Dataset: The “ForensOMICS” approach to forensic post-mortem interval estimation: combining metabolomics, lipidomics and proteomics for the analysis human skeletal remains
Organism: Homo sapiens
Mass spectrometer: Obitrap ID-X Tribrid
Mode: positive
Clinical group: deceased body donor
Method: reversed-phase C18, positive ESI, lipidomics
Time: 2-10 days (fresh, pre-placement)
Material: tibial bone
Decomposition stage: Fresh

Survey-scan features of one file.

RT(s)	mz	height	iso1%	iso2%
470	949.789	2.4e5	-	-
471	892.299	3.7e5	-	-
471	771.639	3.3e5	-	-
471	812.662	2.8e5	-	-
472	586.518	9.4e5	57	-
472	964.780	4.9e5	52	-
472	893.299	4.7e5	61	-
472	785.653	4.4e5	-	-
472	518.458	3.3e5	-	-
472	664.625	2.9e5	69	-
472	606.510	2.5e5	-	-
472	744.590	1.6e6	30	-
472	367.337	2.9e5	-	-
474	702.414	6.6e5	-	-
474	794.606	3.5e5	-	-
474	722.528	1.7e6	-	-
474	707.494	1.7e6	-	-
474	721.508	8.2e5	-	-
474	750.522	7.1e5	-	-
474	752.558	6.6e5	-	-
474	487.362	5.4e5	-	-
474	443.337	4.5e5	-	-
474	779.585	3.7e5	-	-
474	777.576	3.5e5	-	-
474	660.517	3.4e5	-	-
474	531.387	2.9e5	-	-
474	575.414	2.6e5	-	-
474	517.372	2.5e5	-	-
475	680.536	9.1e5	-	-
475	708.439	6.4e5	65	-
475	539.385	5.1e5	-	-
475	488.360	3.5e5	-	-
475	619.441	3.4e5	-	-
475	656.789	2.4e5	-	-
475	747.407	9.9e5	48	-
475	608.393	3.8e5	-	-
475	637.115	3.4e5	-	-
475	759.523	3.3e5	-	-
475	612.505	2.7e5	-	-
476	681.416	3.8e5	-	-
476	751.523	3.5e5	-	-
476	712.523	3.4e5	-	-
476	848.505	3.3e5	-	-
476	484.413	2.5e5	-	-
476	706.497	1.6e6	-	-
476	664.392	6.7e5	-	-
477	720.591	2.0e6	43	9
477	753.424	4.2e5	-	-
477	633.409	4.0e5	-	-
477	815.394	3.8e5	-	-
477	759.638	3.1e5	-	-
477	663.668	2.9e5	-	-
477	746.607	2.0e6	-	-
477	797.654	1.8e6	38	-
477	731.492	1.2e6	34	-
477	723.531	1.1e6	-	-
477	607.391	1.1e6	-	-
477	1194.885	9.1e5	86	56
477	738.550	8.2e5	-	-
477	681.553	7.5e5	-	-
477	658.669	7.2e5	-	-
477	668.294	6.1e5	-	-
477	675.507	5.7e5	-	-
477	648.431	5.2e5	-	-
477	1199.842	4.1e5	-	-
477	713.855	3.5e5	-	-
477	703.229	3.5e5	-	-
477	659.658	3.1e5	-	-
477	764.537	2.6e5	-	-
478	617.515	3.3e5	-	-
478	771.638	7.1e5	-	-
478	963.770	4.8e5	-	-
478	622.440	4.0e5	-	-
478	908.239	4.0e5	-	-
478	506.394	3.0e5	-	-
479	751.555	1.1e6	-	-
479	701.411	9.6e5	-	-
479	747.611	7.8e5	35	-
479	708.418	2.8e5	-	-
480	537.395	4.4e5	-	-
480	709.573	3.7e5	-	-
481	560.471	1.1e6	41	-
481	639.497	3.8e5	54	-
482	548.394	7.5e5	-	-
482	552.536	5.8e5	44	-
482	662.573	4.5e5	-	-
482	936.750	3.9e5	-	-
482	491.877	3.8e5	-	-
482	910.238	2.6e5	-	-
482	509.700	2.5e5	-	-
484	562.518	1.4e6	45	-
484	990.797	7.1e5	75	-
484	967.719	2.7e5	-	-
484	666.132	2.5e5	-	-
484	663.576	2.4e5	-	-
484	594.510	1.2e6	44	-
484	537.536	1.2e6	35	-
484	770.551	1.2e6	-	-
484	582.594	1.1e6	44	-
484	962.766	7.1e5	-	-
484	949.790	6.4e5	-	-
484	549.452	5.9e5	40	-
484	607.430	5.8e5	-	-
484	964.778	5.6e5	-	-
484	951.726	4.8e5	-	-
484	866.099	4.7e5	-	-
484	864.692	4.1e5	-	-
484	842.671	3.8e5	-	-
484	620.438	3.3e5	-	-
484	668.985	3.3e5	-	-
484	713.010	3.1e5	-	-
484	773.620	3.0e5	-	-
484	739.094	2.9e5	51	-
484	1097.796	2.9e5	-	-
484	937.753	2.8e5	59	-
484	894.739	2.7e5	-	-
485	836.661	2.8e5	-	-
486	738.591	3.1e5	48	-
486	920.755	6.7e5	58	-
486	848.272	5.3e5	81	63
486	640.535	4.3e5	31	-
486	925.711	3.2e5	-	-
486	761.548	3.0e5	52	-
486	467.415	2.8e5	-	-
486	712.589	2.6e5	-	-
486	624.959	2.6e5	-	-
486	865.697	2.6e5	-	-
486	612.505	2.4e5	-	-
487	684.561	6.0e5	-	-
487	612.428	3.0e5	-	-
488	752.560	3.5e5	-	-
488	469.362	3.3e5	-	-
488	768.114	2.6e5	-	-
490	974.802	1.7e6	54	-
490	660.486	1.6e6	-	-
490	601.942	1.5e6	-	-
490	777.545	1.3e6	-	-
490	946.771	1.0e6	74	-
490	513.388	9.5e5	-	-
490	378.359	9.1e5	-	-
490	577.745	8.2e5	-	-
490	491.375	7.2e5	-	-
490	749.040	6.4e5	-	-
490	568.736	4.5e5	-	-
490	492.365	4.0e5	-	-
490	685.563	3.6e5	-	-
490	746.527	3.6e5	-	-
490	767.613	3.5e5	-	-
490	690.998	3.3e5	-	-
490	651.122	3.2e5	-	-
490	796.632	3.1e5	81	-
490	585.442	3.1e5	-	-
490	757.037	3.0e5	-	-
490	881.118	2.9e5	-	-
490	665.798	2.8e5	-	-
490	465.379	2.7e5	-	-
490	508.458	2.5e5	-	-
490	835.620	2.4e5	-	-
490	667.982	1.8e6	-	-
490	574.518	1.1e6	42	-
490	422.385	1.0e6	27	-
490	527.905	1.0e6	-	-
490	466.411	8.6e5	-	-
490	408.370	7.9e5	-	-
490	464.375	5.4e5	-	-
490	364.343	4.6e5	-	-
490	621.771	4.6e5	-	-
490	466.375	3.8e5	-	-
490	739.629	3.6e5	-	-
490	480.427	3.3e5	-	-
490	946.155	3.2e5	-	-
490	392.339	2.9e5	-	-
490	921.691	2.9e5	-	-
490	568.479	2.8e5	-	-
490	539.720	2.7e5	-	-
490	453.399	2.7e5	-	-
490	524.417	2.6e5	-	-
490	595.484	2.6e5	-	-
490	704.544	2.6e5	-	-
490	622.542	2.6e5	-	-
491	1146.328	1.2e6	105	106
491	510.438	7.1e5	-	-
491	601.472	6.9e5	-	-
491	554.464	4.4e5	-	-
491	973.789	4.3e5	-	-
491	793.065	3.5e5	-	-
491	598.490	3.0e5	-	-
491	594.948	2.7e5	-	-
492	1174.358	6.5e5	107	108
492	524.376	4.5e5	-	-
492	820.600	4.5e5	-	-
492	710.594	3.4e5	63	-
492	422.349	3.0e5	-	-
492	673.530	2.9e5	-	-
492	607.096	7.4e5	-	-
492	738.625	6.4e5	-	-
492	622.106	5.3e5	67	-
492	843.675	2.6e5	-	-
493	436.364	3.7e5	-	-
493	735.024	2.9e5	-	-
